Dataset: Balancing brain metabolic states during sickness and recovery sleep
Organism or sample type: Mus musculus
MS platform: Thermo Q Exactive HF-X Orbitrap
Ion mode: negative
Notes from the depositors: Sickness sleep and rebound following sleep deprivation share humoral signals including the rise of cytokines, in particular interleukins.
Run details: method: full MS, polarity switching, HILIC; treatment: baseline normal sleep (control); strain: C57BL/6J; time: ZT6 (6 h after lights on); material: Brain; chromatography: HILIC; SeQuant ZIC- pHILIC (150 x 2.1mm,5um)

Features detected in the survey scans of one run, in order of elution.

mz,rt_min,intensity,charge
84.0090,9.25,1.5e6,-
292.0624,9.25,1.4e6,-
346.8613,9.25,1.4e6,1
156.9459,9.25,1.3e6,-
164.9607,9.25,4.5e5,-
308.8766,9.25,4.2e5,-
428.8432,9.25,4.1e5,-
362.8660,9.25,3.6e5,-
200.9124,9.25,3.4e5,-
178.9053,9.25,3.3e5,-
394.8729,9.25,3.1e5,-
454.8399,9.25,2.7e5,-
328.8509,9.25,2.1e5,-
406.8279,9.25,2.0e5,-
410.8327,9.25,1.9e5,-
171.0248,9.25,1.5e5,-
450.8352,9.25,1.5e5,-
488.8103,9.25,1.4e5,-
256.8806,9.25,1.4e5,-
408.8690,9.25,1.4e5,-
80.9685,9.27,1.1e6,-
266.9204,9.27,8.3e5,-
80.9802,9.27,6.8e5,-
140.9413,9.27,5.8e5,-
348.9023,9.27,4.3e5,-
330.9016,9.27,4.0e5,-
182.8981,9.27,2.4e5,-
311.8947,9.27,2.1e5,-
288.8915,9.27,1.8e5,-
372.8479,9.27,1.6e5,-
476.8217,9.27,1.4e5,-
137.0405,9.29,3.0e6,-
128.0352,9.29,1.5e6,-
133.0608,9.29,8.6e5,-
256.9385,9.29,2.3e5,-
162.9728,9.29,2.1e5,-
350.8783,9.29,1.5e5,-
91.0503,9.31,5.5e5,-
342.8565,9.31,1.6e5,-
143.1076,9.33,3.2e6,-
174.0406,9.33,3.1e6,1
326.8968,9.33,8.9e5,-
298.8946,9.33,6.3e5,-
360.8673,9.33,4.8e5,-
178.0577,9.33,3.8e5,-
325.9006,9.33,2.3e5,-
178.0603,9.33,2.0e5,-
360.9024,9.33,1.4e5,-
87.0451,9.35,3.2e6,-
199.1702,9.35,9.8e5,-
115.0399,9.35,9.0e5,1
300.9005,9.35,3.8e5,-
179.0511,9.35,3.3e5,-
178.9052,9.35,2.7e5,-
342.9013,9.35,2.2e5,-
130.0508,9.35,1.8e5,-
219.1753,9.37,3.1e6,-
177.0508,9.37,2.3e6,-
133.0609,9.37,2.1e6,-
84.0090,9.37,1.6e6,1
108.0423,9.37,1.2e6,-
93.0012,9.37,9.6e5,-
92.0474,9.37,8.4e5,-
91.0503,9.37,7.7e5,-
260.0360,9.37,6.2e5,-
136.0434,9.37,3.8e5,-
119.0169,9.37,3.2e5,-
282.0179,9.37,2.8e5,-
118.0329,9.37,2.7e5,-
262.9158,9.37,2.6e5,-
77.0284,9.37,2.2e5,-
238.9183,9.37,1.5e5,-
138.0195,9.38,3.8e6,-
129.0920,9.38,2.5e6,-
171.1390,9.38,1.8e6,-
340.9027,9.38,5.5e5,-
132.0301,9.38,4.4e5,-
241.0045,9.38,4.0e5,-
136.0372,9.38,3.4e5,-
418.8802,9.38,2.5e5,-
277.9793,9.38,2.4e5,-
146.0246,9.38,2.3e5,-
160.0434,9.38,1.6e5,-
322.8922,9.38,1.4e5,-
320.0026,9.38,1.4e5,-
156.9459,9.40,1.4e6,-
262.9255,9.40,4.1e5,-
159.0224,9.40,2.9e5,-
278.9204,9.40,2.2e5,-
200.0360,9.40,1.6e5,-
339.9065,9.40,1.4e5,-
147.0298,9.44,6.2e5,1
374.8731,9.46,1.8e5,-
103.0036,9.46,1.7e5,-
297.8955,9.46,1.4e5,-
198.9542,9.48,4.4e5,-
233.1545,9.48,3.6e5,-
76.9700,9.52,6.1e5,-
276.9314,9.52,3.3e5,-
121.0294,9.54,3.8e6,-
93.0345,9.54,3.7e6,-
143.1076,9.54,3.1e6,-
272.8831,9.54,9.5e5,-
296.8959,9.54,8.5e5,-
314.9066,9.54,8.3e5,-
95.9801,9.54,7.6e5,-
254.9398,9.54,6.4e5,-
237.9288,9.54,4.3e5,1
335.9020,9.54,1.5e5,-
361.9714,9.54,1.4e5,-
156.9460,9.55,1.4e6,-
332.9171,9.55,1.0e6,1
343.0570,9.55,8.7e5,1
336.8983,9.55,5.8e5,1
258.9209,9.55,4.5e5,-
410.8944,9.55,3.0e5,1
238.9261,9.55,2.8e5,-
218.9186,9.55,2.0e5,-
392.8840,9.55,2.0e5,-
356.9076,9.55,2.0e5,-
425.0391,9.55,1.5e5,-
396.8649,9.55,1.4e5,-
129.0920,9.57,2.3e6,-
135.9449,9.57,6.9e5,-
194.9396,9.57,1.8e5,-
172.9578,9.59,2.0e6,-
134.9730,9.59,1.4e5,-
117.0192,9.61,1.3e6,-
154.9473,9.61,3.6e5,-
298.9133,9.63,1.4e5,-
172.9578,9.65,2.2e6,-
195.9057,9.65,9.4e5,-
117.9286,9.65,6.0e5,-
232.9246,9.65,3.1e5,-
105.9358,9.65,2.8e5,-
192.9112,9.65,2.8e5,-
273.8830,9.65,2.6e5,-
350.8604,9.65,2.3e5,1
173.9573,9.65,2.1e5,-
143.1076,9.67,3.2e6,-
138.0195,9.69,3.5e6,-
87.0451,9.69,3.2e6,-
129.0920,9.69,2.3e6,-
183.9471,9.69,3.0e5,-
106.0409,9.69,2.6e5,-
329.0126,9.73,1.8e5,-
269.0126,9.74,1.1e6,-
249.0264,9.74,9.0e5,-
172.0251,9.74,6.0e5,-
246.0274,9.74,5.4e5,-
124.0194,9.74,3.3e5,-
246.0334,9.74,2.3e5,-
428.9817,9.74,1.8e5,-
248.0300,9.74,1.7e5,-
351.0043,9.74,1.5e5,-
257.9572,9.76,1.8e5,-
284.9865,9.76,1.4e5,-
200.9531,9.76,1.4e5,-
156.9460,9.78,1.8e6,-
89.0244,9.82,1.2e6,-
252.9339,9.82,5.5e5,-
100.9855,9.82,2.7e5,-
144.9753,9.82,1.5e5,-
426.0222,9.82,1.4e5,-
330.9112,9.84,2.6e5,-
294.8900,9.84,1.5e5,-
96.9695,9.86,2.4e6,-
73.0294,9.86,2.0e6,-
234.9234,9.86,1.4e6,-
196.9385,9.86,6.7e5,-
102.0559,9.86,5.2e5,-
201.9577,9.86,1.6e5,-
206.0467,9.86,1.5e5,-
76.9700,9.88,4.8e5,-
312.9007,9.88,1.9e5,-
118.9268,9.88,1.4e5,-
143.9155,9.88,1.4e5,-
174.9469,9.91,3.3e6,-
252.9242,9.91,1.1e6,-
234.9136,9.91,7.8e5,-
238.9182,9.91,6.2e5,-
96.9600,9.91,5.4e5,-
133.0141,9.91,5.0e5,-
312.8909,9.91,4.2e5,-
330.9014,9.91,2.7e5,-
298.8848,9.91,2.3e5,-
220.9076,9.91,2.0e5,-
338.8872,9.91,1.6e5,-
175.9463,9.91,1.5e5,-
196.8947,9.93,3.8e6,-
314.8800,9.93,1.3e6,-
314.8896,9.93,1.0e6,-
274.8721,9.93,9.4e5,-
178.9514,9.93,6.3e5,-
296.8693,9.93,3.7e5,-
356.8613,9.93,3.3e5,-
274.8817,9.93,2.1e5,-
172.9772,9.93,2.0e5,-
280.9094,9.93,1.8e5,-
93.0345,9.95,3.8e6,-
143.1076,9.95,3.1e6,-
156.9459,9.95,2.9e6,-
308.0573,9.95,1.0e6,-
394.8461,9.95,5.3e5,-
474.8123,9.95,4.7e5,-
354.8383,9.95,3.4e5,-
352.8900,9.95,2.9e5,-
255.9126,9.95,2.1e5,-
335.8791,9.95,2.1e5,-
454.8382,9.95,2.0e5,-
406.0341,9.95,1.7e5,-
94.9907,9.95,1.5e5,-
129.0920,9.97,2.4e6,-
534.8049,9.97,2.9e5,-
360.8759,9.97,1.7e5,-
194.9239,9.99,4.5e5,-
514.8276,9.99,2.2e5,-
176.9312,9.99,2.0e5,-
446.8198,9.99,1.6e5,-
89.0243,10.01,1.0e6,1
246.9051,10.01,2.5e5,-
496.8629,10.01,1.8e5,-
397.8894,10.01,1.6e5,-
300.9091,10.01,1.4e5,-
390.9001,10.03,3.2e6,-
488.8770,10.03,9.0e5,-
586.8543,10.03,3.6e5,-
732.7232,10.03,2.5e5,-
80.9632,10.03,2.4e5,-
158.9252,10.05,1.7e6,-
610.7999,10.05,1.6e6,1
316.8687,10.05,1.4e6,1
96.9619,10.05,1.1e6,-
398.8858,10.05,5.4e5,-
298.8582,10.05,5.1e5,-
554.7788,10.05,4.4e5,-
634.7458,10.05,3.9e5,1
202.9321,10.05,2.3e5,-
468.8870,10.05,2.3e5,-
96.9739,10.05,1.9e5,-
73.2317,10.05,1.7e5,-
96.9635,10.05,1.6e5,-
103.7126,10.05,1.5e5,-
684.8312,10.05,1.5e5,-
504.0114,10.05,1.5e5,-
632.7817,10.05,1.4e5,-
84.0090,10.07,1.6e6,-
197.8948,10.07,1.1e6,-
96.9770,10.07,1.1e6,-
115.0399,10.07,1.0e6,-
96.9713,10.07,8.6e5,-
96.9719,10.07,5.9e5,-
194.9518,10.07,4.2e5,-
652.7564,10.07,3.8e5,-
198.8930,10.07,2.6e5,-
492.8329,10.07,2.3e5,-
96.9522,10.07,1.6e5,-
143.1075,10.08,3.4e6,-
135.9449,10.08,1.1e6,-
412.8820,10.08,1.0e6,-
394.8557,10.08,1.0e6,-
436.8276,10.08,5.2e5,-
510.8588,10.08,3.1e5,-
194.9691,10.08,2.8e5,-
106.0409,10.08,2.5e5,-
330.8790,10.08,2.1e5,-
109.0405,10.08,2.0e5,-
412.8701,10.08,1.9e5,-
428.8558,10.08,1.7e5,-
538.8189,10.08,1.6e5,-
182.9967,10.08,1.4e5,-
73.0294,10.10,2.1e6,-
198.9177,10.10,3.7e5,-
203.9466,10.10,2.5e5,-
590.8102,10.10,2.4e5,-
200.1736,10.10,1.6e5,-
314.9052,10.12,1.6e6,-
178.8841,10.12,7.5e5,-
194.9004,10.12,4.6e5,-
336.8763,10.12,1.5e5,-
297.0469,10.12,1.5e5,-
87.0450,10.14,3.3e6,-
216.9282,10.14,2.1e6,-
370.9102,10.14,6.5e5,-
232.9022,10.14,2.6e5,-
474.8123,10.16,4.5e5,-
432.8562,10.16,3.0e5,-
221.9572,10.16,1.6e5,-
376.8354,10.18,1.8e5,-
80.9651,10.18,1.7e5,-
133.0141,10.20,8.3e5,1
84.0090,10.22,1.6e6,-
194.9004,10.22,3.1e5,-
354.8383,10.24,3.0e5,-
236.9026,10.25,1.5e6,-
394.8460,10.25,5.8e5,-
356.8614,10.25,3.1e5,-
255.9127,10.25,2.1e5,-
454.8384,10.25,1.8e5,-
318.8844,10.25,1.6e5,-
107.9340,10.25,1.4e5,-
96.9771,10.31,4.5e5,-
352.8900,10.31,2.4e5,-
276.8950,10.31,1.5e5,-
296.8692,10.33,2.9e5,-
87.0451,10.35,3.0e6,-
314.8801,10.35,1.2e6,-
392.8923,10.35,3.7e5,-
158.9616,10.35,2.0e5,-
180.9519,10.35,1.6e5,-
336.8874,10.37,1.5e5,-
151.0399,10.41,6.8e5,-
374.8467,10.41,1.9e5,-
158.9518,10.43,1.5e5,-
84.0090,10.44,1.5e6,-
216.9283,10.44,1.2e6,-
238.9182,10.44,3.1e5,-
152.9862,10.44,2.1e5,-
217.9624,10.46,3.6e5,-
80.9650,10.46,1.5e5,-
274.8722,10.48,1.1e6,-
143.1076,10.52,3.1e6,-
174.9471,10.52,2.9e6,-
89.0243,10.52,1.2e6,-
343.9606,10.52,3.0e5,-
147.0297,10.52,1.8e5,-
78.9590,10.54,3.2e6,-
352.8496,10.54,2.0e5,-
275.8719,10.54,1.7e5,-
118.9514,10.60,2.8e5,-
312.8910,10.60,2.6e5,-
175.9463,10.60,1.7e5,-
183.9471,10.60,1.5e5,-
73.0294,10.62,2.3e6,-
96.9772,10.62,3.4e5,-
158.9439,10.62,1.5e5,-
96.9601,10.63,9.4e5,-
252.9242,10.63,8.6e5,-
234.9136,10.63,6.2e5,-
158.9519,10.63,2.4e5,-
330.9015,10.63,1.9e5,-
196.9287,10.63,1.5e5,-
198.9542,10.65,1.4e5,-
116.9284,10.67,3.6e6,-
194.9057,10.67,3.5e6,-
195.9057,10.67,5.5e5,-
272.8831,10.67,3.9e5,-
117.9285,10.67,3.5e5,-
336.8715,10.67,2.1e5,-
192.9112,10.67,1.8e5,-
90.9335,10.67,1.4e5,-
93.0345,10.69,3.8e6,-
176.9358,10.69,9.2e5,-
172.9578,10.69,2.7e5,-
316.8975,10.69,1.7e5,-
294.9152,10.71,7.7e5,-
374.8563,10.71,3.2e5,-
100.9855,10.71,2.4e5,-
209.0302,10.71,1.4e5,-
234.9233,10.73,2.6e6,-
314.8896,10.73,2.0e6,-
252.9339,10.73,1.0e6,-
96.9601,10.73,9.7e5,-
202.9879,10.73,5.6e5,-
330.9111,10.73,2.8e5,-
312.9006,10.73,2.8e5,-
294.8899,10.73,2.4e5,-
352.8590,10.73,1.5e5,-
272.9335,10.75,2.0e6,-
86.9745,10.75,2.0e6,-
392.8769,10.75,1.9e6,-
196.9385,10.75,1.4e6,-
372.9024,10.75,1.2e6,-
135.9450,10.75,7.1e5,-
112.0515,10.75,4.3e5,-
212.9126,10.75,2.4e5,-
470.8793,10.75,2.2e5,-
334.8487,10.75,2.1e5,-
386.0444,10.75,1.8e5,-
726.7950,10.77,3.4e6,-
374.8661,10.77,9.9e5,-
550.8305,10.77,9.2e5,-
358.9064,10.77,9.0e5,-
448.8976,10.77,8.5e5,-
93.0012,10.77,7.8e5,-
275.8820,10.77,7.6e5,-
548.8662,10.77,6.3e5,-
256.8713,10.79,3.2e5,-
272.8875,10.79,2.6e5,-
372.8898,10.84,3.4e6,-
548.8542,10.84,2.0e6,-
78.9568,10.84,1.2e6,-
248.8868,10.84,1.1e6,-
107.9634,10.84,7.5e5,-
76.9793,10.84,4.9e5,-
87.4762,10.86,3.5e6,-
790.8315,10.86,3.3e6,-
175.6323,10.86,1.8e6,-
201.4125,10.86,1.5e6,-
406.8402,10.86,1.2e6,-
